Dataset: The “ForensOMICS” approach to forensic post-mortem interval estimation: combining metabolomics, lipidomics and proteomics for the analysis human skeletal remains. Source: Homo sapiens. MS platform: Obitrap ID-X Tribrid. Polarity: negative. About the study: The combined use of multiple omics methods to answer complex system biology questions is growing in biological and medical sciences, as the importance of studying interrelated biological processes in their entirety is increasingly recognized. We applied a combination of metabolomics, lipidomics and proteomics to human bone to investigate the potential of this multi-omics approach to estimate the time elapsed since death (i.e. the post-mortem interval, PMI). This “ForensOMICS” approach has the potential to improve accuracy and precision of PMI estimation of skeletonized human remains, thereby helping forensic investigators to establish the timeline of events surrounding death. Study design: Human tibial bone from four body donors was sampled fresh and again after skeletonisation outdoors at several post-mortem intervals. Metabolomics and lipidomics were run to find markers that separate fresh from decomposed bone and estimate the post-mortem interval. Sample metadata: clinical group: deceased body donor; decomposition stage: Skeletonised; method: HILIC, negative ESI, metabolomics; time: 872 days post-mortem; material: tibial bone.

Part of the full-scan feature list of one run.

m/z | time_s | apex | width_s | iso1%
353.1408 | 150 | 5.7e4 | 5 | -
551.4657 | 151 | 8.0e4 | 7 | -
577.2272 | 151 | 7.8e4 | 5 | -
405.2660 | 152 | 2.4e5 | 7 | 25
406.0137 | 152 | 1.4e5 | 5 | 25
595.4912 | 152 | 8.7e4 | 16 | -
579.2243 | 152 | 6.3e4 | 6 | -
547.4010 | 153 | 9.5e4 | 7 | 55
574.4535 | 153 | 6.9e4 | 18 | -
481.2975 | 153 | 5.6e4 | 5 | -
671.3820 | 153 | 7.6e4 | 19 | 45
663.1647 | 153 | 6.5e4 | 6 | 39
530.3683 | 153 | 6.2e4 | 28 | -
503.4088 | 154 | 2.0e5 | 12 | -
475.2869 | 154 | 1.7e5 | 5 | 29
382.3309 | 154 | 1.0e5 | 5 | 31
374.2101 | 154 | 9.8e4 | 9 | -
665.4465 | 154 | 8.5e4 | 9 | 42
381.3356 | 154 | 8.3e4 | 8 | -
384.2387 | 154 | 8.2e4 | 8 | -
616.4127 | 154 | 7.2e4 | 16 | -
1010.0533 | 154 | 7.1e4 | 7 | -
559.3448 | 154 | 6.7e4 | 38 | -
379.1565 | 154 | 6.1e4 | 8 | -
566.1777 | 154 | 6.0e4 | 6 | 42
369.0836 | 154 | 5.2e4 | 53 | -
483.4399 | 154 | 5.0e4 | 4 | -
635.3785 | 154 | 4.9e4 | 15 | 64
996.5497 | 154 | 4.8e4 | 8 | 76
506.2892 | 154 | 1.2e5 | 5 | 32
583.4375 | 154 | 7.8e4 | 20 | 35
580.3598 | 154 | 6.7e4 | 11 | -
478.3062 | 154 | 6.0e4 | 5 | -
793.5660 | 154 | 5.0e4 | 10 | -
620.4545 | 154 | 4.8e4 | 8 | 53
512.3113 | 156 | 1.4e5 | 9 | 17
499.3622 | 156 | 1.3e5 | 6 | 37
369.2995 | 156 | 6.6e4 | 5 | -
581.1381 | 156 | 2.3e5 | 5 | 39
477.1223 | 156 | 7.1e4 | 5 | -
593.4512 | 156 | 6.5e4 | 8 | -
685.3981 | 156 | 5.4e4 | 7 | -
479.1193 | 156 | 5.3e4 | 4 | -
615.4097 | 157 | 1.9e5 | 14 | -
401.2288 | 157 | 1.3e5 | 8 | 22
602.4437 | 157 | 1.1e5 | 7 | 26
525.3777 | 157 | 1.0e5 | 6 | 30
531.3284 | 157 | 9.5e4 | 7 | 39
526.3496 | 157 | 9.1e4 | 6 | -
372.2740 | 157 | 8.5e4 | 5 | 28
498.2160 | 157 | 5.7e4 | 8 | -
563.2849 | 157 | 2.5e5 | 5 | 30
648.3913 | 157 | 1.6e5 | 6 | 47
504.4122 | 157 | 1.1e5 | 11 | -
353.1817 | 157 | 9.1e4 | 5 | 29
677.2618 | 157 | 8.0e4 | 5 | -
553.2558 | 157 | 5.9e4 | 5 | 40
475.3621 | 157 | 5.8e4 | 5 | -
491.3372 | 158 | 1.0e5 | 7 | 20
419.3511 | 159 | 2.3e5 | 6 | 35
795.6148 | 159 | 1.6e5 | 7 | 57
580.2750 | 159 | 8.0e4 | 6 | 41
609.4532 | 159 | 2.6e5 | 27 | -
503.3753 | 159 | 2.3e5 | 6 | 31
362.2896 | 159 | 9.2e4 | 7 | -
433.3305 | 159 | 8.8e4 | 11 | -
602.3940 | 159 | 7.8e4 | 5 | -
953.6870 | 159 | 6.9e4 | 5 | 57
706.4473 | 159 | 6.2e4 | 5 | -
473.3253 | 159 | 6.0e4 | 5 | -
485.0672 | 159 | 5.3e4 | 5 | 116
386.2894 | 159 | 4.7e4 | 4 | -
695.4392 | 160 | 8.1e4 | 6 | 39
655.4545 | 160 | 7.4e4 | 6 | 48
807.5822 | 160 | 6.9e4 | 9 | -
369.3357 | 160 | 6.9e4 | 5 | -
653.4476 | 160 | 1.8e5 | 5 | 37
443.3511 | 160 | 6.0e4 | 12 | -
734.4858 | 161 | 2.0e5 | 6 | 48
641.4597 | 161 | 6.8e4 | 3 | -
521.4192 | 161 | 6.2e4 | 5 | -
414.2632 | 161 | 5.5e4 | 6 | -
401.2713 | 162 | 5.4e4 | 6 | -
459.3099 | 162 | 5.3e4 | 5 | -
731.1551 | 162 | 5.3e4 | 5 | 58
659.5632 | 162 | 5.1e4 | 8 | 51
499.3987 | 163 | 7.6e4 | 5 | 41
577.3722 | 163 | 7.1e4 | 6 | 32
491.2279 | 163 | 8.1e4 | 6 | 32
663.4086 | 163 | 5.4e4 | 20 | -
455.3513 | 164 | 3.0e5 | 11 | 33
448.3181 | 164 | 1.8e5 | 7 | -
1045.0744 | 164 | 1.4e5 | 9 | 124
572.3239 | 164 | 1.1e5 | 5 | 54
697.4874 | 164 | 7.3e4 | 6 | -
997.5480 | 164 | 6.8e4 | 7 | -
987.0519 | 164 | 5.5e4 | 9 | -
808.5852 | 164 | 5.0e4 | 14 | -
1012.5465 | 164 | 4.8e4 | 8 | -
1011.5602 | 164 | 7.9e4 | 11 | -
